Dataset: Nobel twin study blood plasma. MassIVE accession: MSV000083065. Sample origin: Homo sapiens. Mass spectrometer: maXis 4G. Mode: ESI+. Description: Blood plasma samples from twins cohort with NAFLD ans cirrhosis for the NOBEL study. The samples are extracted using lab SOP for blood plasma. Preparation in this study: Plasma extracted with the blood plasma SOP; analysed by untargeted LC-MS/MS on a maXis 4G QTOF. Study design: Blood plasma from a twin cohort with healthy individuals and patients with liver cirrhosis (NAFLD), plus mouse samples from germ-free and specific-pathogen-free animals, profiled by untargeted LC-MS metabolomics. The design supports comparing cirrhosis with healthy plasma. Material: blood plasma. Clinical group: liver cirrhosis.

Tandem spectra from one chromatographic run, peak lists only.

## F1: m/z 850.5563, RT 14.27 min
86.0955|11; 146.9809|92; 184.0732|55; 227.9253|11; 305.9812|11; 577.5211|29; 578.5325|14; 599.4991|31; 600.5000|15; 675.9807|14; 723.4906|26; 724.5087|12; 782.5697|100; 783.5654|36; 808.0010|54; 808.9944|12; 848.5912|11; 850.5447|38

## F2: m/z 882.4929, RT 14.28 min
86.0981|17; 146.9819|25; 184.0726|50; 305.9819|100; 306.9834|41; 307.9786|10; 577.5138|11; 623.4899|17; 645.4767|25; 646.4847|10; 769.4844|18; 828.5537|10; 865.1915|13; 878.4523|10; 878.6692|11; 879.7037|11; 880.2793|10; 882.4996|81

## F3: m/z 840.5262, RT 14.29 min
86.0963|9; 124.9984|9; 146.9821|37; 184.0724|100; 185.0766|5; 577.5194|19; 578.5220|5; 599.5048|26; 600.5044|13; 723.4887|20; 725.4934|5; 782.5698|31; 783.5649|11; 784.5623|5; 836.6254|25; 837.6194|20; 838.6265|9; 840.5222|38

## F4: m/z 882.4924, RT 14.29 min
86.0964|10; 146.9807|25; 184.0684|20; 204.9005|7; 255.1324|7; 265.2517|7; 295.9486|7; 303.9858|6; 305.9800|100; 306.9806|18; 461.3612|7; 599.4949|6; 645.4817|16; 782.5945|7; 879.4509|6; 879.6523|8; 880.4669|8; 882.4990|47

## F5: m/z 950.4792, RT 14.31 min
86.0954|12; 146.8967|9; 146.9814|56; 164.9900|6; 184.0731|32; 185.0448|6; 577.5170|33; 578.5209|18; 599.5045|25; 600.5069|16; 666.4742|7; 723.4933|22; 724.5009|6; 759.5599|9; 782.5735|100; 783.5777|66; 784.5860|7; 828.5532|19

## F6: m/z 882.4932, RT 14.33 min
86.0979|5; 146.9811|6; 184.0730|23; 262.9449|6; 268.0020|6; 303.9865|8; 305.9807|100; 306.9825|17; 599.5060|10; 645.4775|8; 760.5782|9; 782.5712|9; 828.5334|6; 829.5641|6; 833.5687|6; 878.4557|6; 878.6874|7; 882.4929|55

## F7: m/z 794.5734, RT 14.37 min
86.0968|5; 93.0715|3; 124.9996|5; 127.0874|3; 130.0980|11; 131.0839|4; 146.9803|17; 184.0734|100; 185.0760|12; 595.4678|3; 616.6061|3; 651.5330|19; 652.5449|9; 782.5659|13; 783.5767|4; 790.5863|5; 792.5724|14; 794.5628|6

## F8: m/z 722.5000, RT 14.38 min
184.0733|2; 327.0792|6; 383.1425|3; 439.2005|5; 495.2686|9; 551.3298|5; 663.4538|11; 664.4603|4; 685.4362|100; 686.4382|33; 687.4399|3

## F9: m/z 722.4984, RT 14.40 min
327.0782|3; 383.1384|3; 439.2021|4; 495.2675|9; 551.3292|7; 607.3864|4; 663.4541|15; 664.4575|4; 685.4365|100; 686.4404|33; 687.4388|3

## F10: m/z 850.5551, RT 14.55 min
86.0961|10; 146.9810|63; 184.0725|22; 577.5196|23; 578.5229|6; 599.4997|42; 600.5016|14; 723.4969|13; 724.4972|11; 778.5364|9; 780.5402|10; 782.5657|100; 783.5734|41; 784.5658|13; 785.5832|7; 807.9977|10; 848.5588|8; 850.5560|44

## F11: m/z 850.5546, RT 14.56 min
86.0978|8; 146.9806|58; 163.0123|4; 184.0737|18; 478.3309|4; 577.5177|18; 578.5308|5; 599.4985|35; 600.5099|14; 671.5083|5; 723.4941|23; 724.4945|9; 782.5668|100; 783.5783|34; 784.5658|12; 807.9951|9; 848.5486|6; 850.5586|42

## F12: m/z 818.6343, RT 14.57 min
86.0960|6; 124.9992|7; 146.9812|8; 184.0731|100; 185.0773|8; 621.4830|3; 760.5874|25; 761.5900|8; 762.5712|2; 762.6036|2; 782.5722|11; 783.5743|5; 804.5560|3; 806.5613|2; 814.6367|3; 814.6940|3; 815.6800|4; 816.5894|6

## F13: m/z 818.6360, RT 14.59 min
86.0954|4; 125.0000|3; 146.9818|11; 184.0736|100; 185.0766|7; 186.0787|3; 577.5207|2; 599.5084|3; 760.5894|19; 761.5838|7; 762.5828|3; 782.5643|8; 783.5654|2; 804.5615|2; 814.6263|3; 815.6284|2

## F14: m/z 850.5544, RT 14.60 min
86.0956|10; 146.9815|54; 184.0741|11; 577.5168|11; 578.5237|7; 599.4991|33; 600.4990|10; 671.5005|4; 723.4940|23; 724.4944|9; 725.5018|3; 778.5352|4; 782.5676|100; 783.5729|40; 784.5729|10; 807.9935|7; 846.5200|3; 850.5546|40

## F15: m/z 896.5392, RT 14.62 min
124.9989|12; 146.9814|41; 184.0762|40; 278.9955|11; 286.9846|10; 600.5190|10; 623.5101|16; 645.4774|43; 646.4809|21; 647.4976|14; 649.5197|14; 769.4705|26; 773.5078|10; 828.5502|100; 829.5557|12; 830.5649|17; 836.6205|12; 896.5325|19

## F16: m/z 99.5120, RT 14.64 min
76.9378|4; 78.9979|13; 79.9962|3; 83.9963|3; 88.0037|57; 88.9985|4; 92.9476|3; 93.0006|3; 97.0093|100; 98.0065|10

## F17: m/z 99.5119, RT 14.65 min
78.9987|18; 79.9975|3; 83.9969|5; 88.0041|67; 89.0022|13; 97.0089|100; 98.0056|18

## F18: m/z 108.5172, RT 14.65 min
78.9992|20; 79.0164|16; 86.9416|16; 88.0033|44; 90.9387|17; 97.0097|100; 97.0915|21; 98.0140|21; 101.0116|23; 106.0006|24

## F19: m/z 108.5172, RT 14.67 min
78.9970|16; 80.9310|13; 88.0039|94; 88.9999|13; 92.0184|7; 96.9614|15; 97.0080|100; 98.0153|82; 98.9588|15; 100.0085|18; 106.0144|46

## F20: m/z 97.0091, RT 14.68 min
84.9386|7; 85.0075|12; 88.0035|100; 97.0081|28

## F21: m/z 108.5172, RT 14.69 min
75.9479|7; 77.9374|5; 84.0013|5; 87.0055|5; 88.0053|9; 89.0030|5; 90.9936|5; 93.0041|7; 97.0085|35; 98.0134|100; 105.0000|2; 105.0352|6; 106.0181|20

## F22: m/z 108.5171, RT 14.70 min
75.9996|15; 78.9978|51; 82.9982|13; 84.0052|22; 88.0037|15; 89.0029|20; 92.9487|14; 97.0096|36; 97.9935|14; 98.0117|100; 105.0363|16; 106.0129|30

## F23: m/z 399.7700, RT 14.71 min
86.0955|9; 124.9986|6; 163.0162|10; 184.0703|5; 272.1528|7; 311.1959|5; 313.2085|23; 317.1831|6; 321.2101|28; 331.2196|21; 337.2187|7; 339.2211|100; 340.2211|13; 357.2362|37; 358.2366|6; 389.2573|8; 397.2803|6; 399.7710|14

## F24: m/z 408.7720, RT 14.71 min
86.0957|25; 125.0001|37; 152.1533|22; 163.0147|79; 184.0718|48; 203.0206|28; 250.9368|22; 262.2528|33; 320.1968|24; 337.2055|100; 339.1984|28; 339.2261|35; 345.2030|34; 346.1906|26; 354.1996|36; 355.2101|40; 358.1933|24; 371.2666|36

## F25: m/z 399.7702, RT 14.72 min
86.0949|5; 123.1141|4; 124.9985|6; 184.0740|4; 264.2664|6; 295.1922|7; 321.2102|22; 322.2090|5; 331.2109|13; 335.1823|9; 337.1981|11; 338.2102|4; 339.2218|100; 340.2239|22; 357.2335|36; 358.2378|7; 397.7593|4; 399.7758|20

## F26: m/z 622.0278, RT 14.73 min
97.9946|3; 158.9249|4; 184.0716|4; 227.9263|6; 229.9259|3; 245.9346|4; 250.9108|5; 267.9402|4; 285.9516|4; 290.9284|5; 349.9628|4; 393.9650|8; 475.9992|3; 477.9893|4; 488.7554|3; 540.0100|12; 558.0265|3; 622.0270|100

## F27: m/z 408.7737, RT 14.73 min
124.9961|21; 163.0139|43; 166.0596|23; 177.0000|19; 232.9334|23; 249.8390|29; 319.1940|47; 321.2105|24; 331.2202|29; 337.1993|75; 338.2013|37; 339.2143|25; 340.1814|27; 340.2130|27; 341.1849|20; 371.2623|100; 395.7585|22; 400.7812|20

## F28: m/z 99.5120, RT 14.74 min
76.9311|4; 77.9997|5; 78.9987|27; 79.0174|21; 81.9605|4; 84.0170|6; 87.0017|11; 88.0036|56; 88.0243|34; 89.0003|4; 91.9883|6; 93.0023|5; 96.0341|10; 97.0093|100; 97.0309|4; 97.0727|5; 98.0085|14

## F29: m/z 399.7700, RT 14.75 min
158.0439|8; 163.0210|8; 166.0642|10; 250.1512|8; 313.2025|17; 317.1823|21; 321.2147|37; 329.2303|8; 331.2125|13; 335.1889|13; 339.2235|100; 340.2252|23; 341.2254|13; 357.2334|37; 366.8482|8; 381.0540|8; 390.2552|9; 399.7713|34

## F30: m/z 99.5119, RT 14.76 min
78.9997|8; 83.0667|10; 84.0569|3; 87.0035|38; 87.0258|6; 88.0042|46; 88.0198|20; 89.0025|6; 92.0011|9; 96.0103|21; 96.0301|7; 97.0088|100; 97.0295|40; 97.1222|7; 98.0056|27
